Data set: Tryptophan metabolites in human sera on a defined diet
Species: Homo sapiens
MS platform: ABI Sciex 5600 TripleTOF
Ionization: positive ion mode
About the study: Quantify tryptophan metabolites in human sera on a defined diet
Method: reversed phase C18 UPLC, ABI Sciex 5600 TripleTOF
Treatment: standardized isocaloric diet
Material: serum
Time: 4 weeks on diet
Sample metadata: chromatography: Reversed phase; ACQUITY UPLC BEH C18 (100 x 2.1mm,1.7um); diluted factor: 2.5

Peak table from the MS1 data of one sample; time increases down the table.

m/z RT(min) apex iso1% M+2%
351.345 8.59 5.9e1 - -
172.994 8.63 1.4e2 - -
74.943 8.63 7.1e1 - -
107.094 8.66 7.0e2 - -
193.142 8.66 6.9e2 - -
143.120 8.66 6.5e2 - -
215.082 8.66 6.2e2 - -
143.068 8.66 2.8e2 - -
79.060 8.66 1.6e2 - -
375.281 8.70 3.3e2 41 -
233.011 8.70 3.2e2 - -
181.103 8.70 2.1e2 - -
355.152 8.70 2.0e2 - -
223.158 8.70 1.8e2 - -
201.064 8.70 1.6e2 - -
299.111 8.70 1.5e2 - -
353.296 8.70 1.4e2 - -
171.097 8.70 1.3e2 - -
339.308 8.70 1.3e2 - -
253.135 8.70 1.2e2 - -
154.102 8.70 1.2e2 - -
392.334 8.70 1.1e2 - -
110.069 8.70 1.0e2 - -
138.990 8.70 1.0e2 - -
185.136 8.74 5.7e2 - -
139.124 8.74 4.6e2 - -
225.135 8.74 4.5e2 - -
121.112 8.74 2.8e2 - -
111.127 8.74 6.9e1 - -
298.104 8.82 6.3e2 - -
135.093 8.82 4.1e2 - -
237.135 8.82 2.9e2 - -
139.019 8.82 2.6e2 - -
261.157 8.82 2.0e2 - -
299.173 8.82 1.7e2 - -
234.120 8.82 1.6e2 - -
225.173 8.82 1.5e2 - -
323.185 8.82 8.8e1 - -
271.241 8.86 2.2e2 - -
175.995 8.86 1.2e2 - -
155.098 8.86 1.0e2 - -
243.912 8.86 1.0e2 - -
144.080 8.86 1.0e2 - -
163.126 8.86 8.0e1 - -
258.128 8.86 7.5e1 - -
255.187 8.89 3.4e2 28 -
133.113 8.89 1.2e2 - -
353.358 8.89 1.0e2 - -
97.073 8.89 5.9e1 - -
419.313 8.93 5.2e2 32 -
209.136 8.93 4.8e2 - -
213.134 8.93 4.6e2 - -
169.138 8.93 4.5e2 - -
293.170 8.93 3.2e2 - -
413.314 8.93 3.2e2 - -
141.972 8.93 3.0e2 - -
359.211 8.93 3.0e2 - -
236.962 8.93 2.6e2 - -
126.981 8.93 1.9e2 - -
150.142 8.93 1.5e2 - -
215.188 8.93 1.4e2 - -
158.018 8.93 1.4e2 - -
197.103 8.93 1.2e2 - -
85.947 8.93 1.2e2 - -
111.053 8.93 1.1e2 - -
123.109 8.93 1.1e2 - -
104.017 8.93 1.0e2 - -
256.217 8.93 9.6e1 - -
151.089 8.93 9.6e1 - -
245.106 8.93 9.4e1 - -
158.097 8.93 8.7e1 - -
127.087 8.93 7.8e1 - -
96.051 8.93 7.6e1 - -
131.130 8.93 7.4e1 - -
134.083 8.93 5.6e1 - -
311.270 8.97 4.1e2 - -
172.151 8.97 3.2e2 - -
271.296 8.97 7.6e1 - -
176.990 8.97 7.2e1 - -
186.240 8.97 6.4e1 - -
104.078 8.97 6.3e1 - -
79.005 8.97 5.2e1 - -
84.966 9.01 2.3e2 - -
296.185 9.01 1.8e2 - -
351.346 9.01 1.7e2 - -
234.115 9.01 1.5e2 - -
336.167 9.01 1.5e2 - -
287.215 9.01 1.4e2 - -
271.185 9.01 1.4e2 - -
199.118 9.01 1.4e2 - -
327.117 9.01 1.3e2 - -
172.009 9.01 1.3e2 - -
141.001 9.01 1.2e2 - -
135.129 9.01 1.2e2 - -
275.920 9.01 1.2e2 - -
186.004 9.01 9.5e1 - -
131.981 9.01 8.8e1 - -
133.942 9.01 8.5e1 - -
195.140 9.01 8.0e1 - -
99.957 9.01 7.4e1 - -
145.943 9.05 6.2e2 - -
139.124 9.05 5.9e2 - -
85.071 9.05 4.0e2 - -
95.093 9.05 3.9e2 - -
97.971 9.05 3.3e2 - -
81.076 9.05 3.2e2 - -
137.145 9.05 2.5e2 - -
123.127 9.05 2.3e2 - -
159.979 9.05 1.7e2 - -
157.137 9.05 1.3e2 - -
105.079 9.05 1.3e2 - -
99.088 9.05 8.9e1 - -
303.917 9.05 7.9e1 - -
270.312 9.05 7.7e1 - -
102.099 9.05 7.6e1 - -
91.512 9.05 6.5e1 - -
101.068 9.05 6.3e1 - -
86.103 9.05 6.1e1 - -
257.171 9.09 1.5e2 - -
237.174 9.12 3.7e2 - -
249.138 9.12 1.6e2 - -
279.152 9.12 1.1e2 - -
152.086 9.12 6.2e1 - -
144.010 9.12 5.8e1 - -
163.092 9.12 5.7e1 - -
133.040 9.12 5.2e1 - -
119.095 9.20 5.6e2 - -
193.105 9.20 2.2e2 - -
195.121 9.20 1.4e2 - -
300.182 9.20 9.7e1 - -
241.170 9.24 4.8e2 - -
242.172 9.24 1.8e2 - -
252.130 9.24 1.7e2 - -
259.184 9.24 1.6e2 - -
271.148 9.24 1.2e2 - -
225.983 9.24 1.1e2 - -
135.958 9.24 1.0e2 - -
184.905 9.24 1.0e2 - -
253.137 9.24 8.9e1 - -
188.075 9.24 8.7e1 - -
200.095 9.24 7.2e1 - -
147.059 9.24 7.1e1 - -
202.128 9.24 6.9e1 - -
281.168 9.28 3.4e2 - -
463.346 9.28 3.1e2 - -
233.141 9.28 2.8e2 - -
221.140 9.28 1.5e2 - -
173.096 9.32 3.0e2 - -
223.156 9.32 2.2e2 - -
93.078 9.32 1.5e2 - -
138.993 9.32 1.4e2 - -
100.084 9.32 8.9e1 - -
154.982 9.32 7.8e1 - -
277.175 9.32 7.4e1 - -
195.158 9.35 5.3e2 - -
55.011 9.35 2.8e2 - -
177.146 9.35 2.2e2 - -
128.080 9.35 7.2e1 - -
142.979 9.39 3.7e2 - -
149.038 9.39 3.6e2 - -
241.135 9.39 2.0e2 - -
131.979 9.39 1.4e2 - -
86.067 9.39 1.1e2 - -
158.134 9.39 8.0e1 - -
315.215 9.43 6.9e2 - -
379.302 9.43 6.1e2 - -
191.126 9.43 3.3e2 - -
100.965 9.43 2.7e2 - -
293.228 9.43 2.5e2 - -
71.934 9.43 2.1e2 - -
300.179 9.43 1.7e2 - -
225.172 9.43 1.6e2 - -
221.177 9.43 1.3e2 - -
225.283 9.43 1.1e2 - -
171.014 9.43 1.1e2 - -
125.977 9.43 7.3e1 - -
59.052 9.43 6.3e1 - -
102.962 9.43 6.2e1 - -
123.109 9.43 5.4e1 - -
293.171 9.47 3.5e2 - -
261.159 9.47 2.7e2 - -
175.128 9.47 1.7e2 - -
271.237 9.51 2.5e2 - -
70.996 9.51 1.2e2 - -
53.847 9.51 1.0e2 - -
258.917 9.51 7.0e1 - -
185.110 9.51 7.0e1 - -
80.055 9.58 4.7e2 - -
270.238 9.58 4.1e2 - -
250.170 9.58 2.6e2 - -
226.204 9.58 9.1e1 - -
171.097 9.58 7.2e1 - -
253.170 9.62 7.0e2 - -
391.332 9.62 6.6e2 - -
251.156 9.62 5.3e2 - -
352.355 9.62 5.0e2 - -
221.140 9.62 4.8e2 - -
213.171 9.62 3.2e2 - -
150.142 9.62 3.1e2 - -
130.062 9.62 3.0e2 - -
235.196 9.62 2.8e2 - -
147.129 9.62 2.7e2 - -
211.157 9.62 2.7e2 - -
237.174 9.62 2.2e2 - -
109.110 9.62 2.2e2 - -
161.028 9.62 2.1e2 - -
285.204 9.62 2.0e2 - -
236.965 9.62 2.0e2 - -
97.962 9.62 1.9e2 - -
327.118 9.62 1.9e2 - -
132.015 9.62 1.4e2 - -
101.972 9.62 1.4e2 - -
167.934 9.62 1.4e2 - -
323.185 9.62 1.4e2 - -
113.070 9.62 1.2e2 - -
73.950 9.62 1.2e2 - -
137.075 9.62 1.1e2 - -
115.099 9.62 9.7e1 - -
115.085 9.62 9.7e1 - -
195.142 9.62 8.4e1 - -
175.993 9.62 8.0e1 - -
209.104 9.62 7.6e1 - -
205.143 9.62 6.5e1 - -
178.141 9.62 6.0e1 - -
355.151 9.66 5.8e2 - -
111.090 9.66 5.3e2 - -
155.122 9.66 4.3e2 - -
207.160 9.66 3.5e2 - -
137.109 9.66 1.2e2 - -
277.172 9.74 1.5e2 - -
237.137 9.74 1.1e2 - -
269.167 9.78 3.8e2 - -
156.981 9.78 2.0e2 - -
128.982 9.78 1.6e2 - -
123.128 9.78 9.9e1 - -
140.001 9.78 8.0e1 - -
87.949 9.78 7.0e1 - -
223.086 9.78 4.4e1 - -
389.299 9.81 2.6e2 - -
69.998 9.81 2.4e2 - -
55.937 9.81 2.3e2 - -
84.003 9.81 2.0e2 - -
61.011 9.81 1.1e2 - -
265.138 9.81 5.4e1 - -
139.124 9.89 7.1e2 - -
121.112 9.89 2.7e2 - -
239.190 9.89 2.5e2 - -
179.126 9.89 1.6e2 - -
207.122 9.89 1.3e2 - -
141.105 9.89 9.3e1 - -
195.157 9.89 8.2e1 - -
96.052 9.89 7.3e1 - -
150.143 9.93 4.1e2 - -
209.106 9.93 2.6e2 - -
163.090 9.93 1.5e2 - -
138.001 9.93 9.2e1 - -
157.138 10.01 5.6e2 - -
135.093 10.01 4.6e2 - -
97.109 10.01 4.0e2 - -
107.095 10.01 3.2e2 - -
269.206 10.01 1.6e2 - -
332.252 10.01 1.4e2 - -
315.218 10.04 7.3e2 - -
373.231 10.04 6.7e2 - -
413.229 10.04 5.9e2 - -
355.217 10.04 5.8e2 - -
172.151 10.04 5.0e2 - -
263.156 10.04 4.1e2 - -
181.141 10.04 2.8e2 - -
433.332 10.04 2.7e2 - -
163.129 10.04 2.4e2 - -
296.218 10.04 1.8e2 - -
336.170 10.04 1.7e2 - -
293.171 10.04 1.5e2 - -
99.052 10.04 1.3e2 - -
235.121 10.04 1.0e2 - -
249.139 10.04 1.0e2 - -
225.283 10.04 9.6e1 - -
193.105 10.04 7.9e1 - -
158.171 10.04 7.4e1 - -
310.201 10.08 2.1e2 - -
203.074 10.08 1.1e2 - -
227.154 10.08 8.2e1 - -
314.185 10.08 6.5e1 - -
394.324 10.16 2.3e2 - -
477.361 10.16 1.8e2 - -
61.011 10.16 1.2e2 - -
103.964 10.16 7.7e1 - -
208.154 10.16 5.4e1 - -
154.982 10.16 5.2e1 - -
155.122 10.20 3.2e2 - -
167.124 10.20 2.2e2 - -
170.135 10.20 1.2e2 - -
225.981 10.20 1.1e2 - -
274.125 10.20 9.7e1 - -
144.010 10.20 8.4e1 - -
375.278 10.24 4.0e2 - -
267.188 10.24 3.3e2 - -
108.090 10.24 2.4e2 - -
308.242 10.24 1.1e2 - -
167.933 10.24 1.0e2 - -
160.978 10.24 8.7e1 - -
116.983 10.27 2.1e2 - -
199.116 10.27 1.5e2 - -
197.104 10.27 1.0e2 - -
151.090 10.31 5.5e2 - -
287.220 10.31 4.4e2 - -
128.963 10.31 3.5e2 - -
69.998 10.31 3.0e2 - -
69.049 10.31 2.1e2 - -
271.186 10.31 1.6e2 - -
129.080 10.31 1.4e2 - -
387.284 10.31 1.4e2 - -
122.974 10.31 1.3e2 - -
74.065 10.31 1.0e2 - -
187.116 10.31 9.7e1 - -
273.201 10.35 5.0e2 - -
305.192 10.35 3.3e2 - -
223.156 10.35 2.9e2 - -
311.183 10.35 2.9e2 - -
293.171 10.35 2.5e2 - -
109.110 10.35 2.1e2 - -
169.103 10.35 1.7e2 - -
225.175 10.35 1.7e2 - -
181.106 10.35 1.6e2 - -
135.129 10.35 1.6e2 - -
104.017 10.35 1.5e2 - -
137.109 10.35 1.5e2 - -
413.265 10.35 1.4e2 - -
105.079 10.35 1.1e2 - -
188.073 10.35 1.1e2 - -
158.133 10.35 1.1e2 - -
91.512 10.35 1.1e2 - -
125.997 10.35 8.4e1 - -
129.066 10.39 6.5e2 - -
101.069 10.39 2.2e2 - -
111.053 10.39 2.0e2 - -
133.114 10.39 1.8e2 - -
315.215 10.39 1.8e2 - -
183.156 10.39 1.5e2 - -
141.104 10.39 9.7e1 - -
123.127 10.39 8.1e1 - -
207.159 10.43 2.5e2 - -
97.072 10.43 9.8e1 - -
213.169 10.47 6.1e2 - -
95.093 10.47 5.5e2 - -
265.172 10.47 3.9e2 - -
247.160 10.47 3.7e2 - -
53.016 10.47 3.2e2 - -
259.267 10.47 3.1e2 - -
158.017 10.47 1.3e2 - -
401.267 10.47 9.8e1 - -
100.084 10.47 7.7e1 - -
167.086 10.47 7.4e1 - -
140.001 10.47 7.4e1 - -
253.169 10.50 6.9e2 - -
122.107 10.50 6.7e2 11 -
335.166 10.50 6.2e2 - -
313.182 10.50 5.6e2 - -
413.319 10.50 5.5e2 - -
217.128 10.50 5.3e2 - -
149.037 10.50 5.0e2 - -
220.136 10.50 4.4e2 - -
144.115 10.50 4.4e2 - -
114.982 10.50 4.4e2 - -
137.146 10.50 4.3e2 - -
291.192 10.50 4.3e2 - -
239.115 10.50 4.0e2 - -
190.952 10.50 3.6e2 - -
300.178 10.50 3.5e2 - -
169.139 10.50 3.3e2 - -
173.096 10.50 3.2e2 - -
118.096 10.50 3.1e2 - -
253.208 10.50 3.1e2 - -
302.174 10.50 3.1e2 - -
97.962 10.50 2.9e2 - -
213.134 10.50 2.8e2 - -
163.128 10.50 2.8e2 - -
114.101 10.50 2.6e2 - -
319.190 10.50 2.5e2 - -
171.098 10.50 2.5e2 - -
91.061 10.50 2.5e2 - -
136.124 10.50 2.4e2 - -
222.169 10.50 2.4e2 - -
150.142 10.50 2.3e2 - -
185.005 10.50 1.9e2 - -
251.193 10.50 1.9e2 - -
267.152 10.50 1.9e2 - -
293.209 10.50 1.9e2 - -
130.099 10.50 1.9e2 - -
371.145 10.50 1.8e2 - -
270.310 10.50 1.8e2 - -
155.018 10.50 1.8e2 - -
241.136 10.50 1.7e2 - -
119.096 10.50 1.6e2 - -
101.971 10.50 1.6e2 - -
465.502 10.50 1.5e2 - -
269.167 10.50 1.4e2 - -
167.159 10.50 1.4e2 - -
243.911 10.50 1.4e2 - -
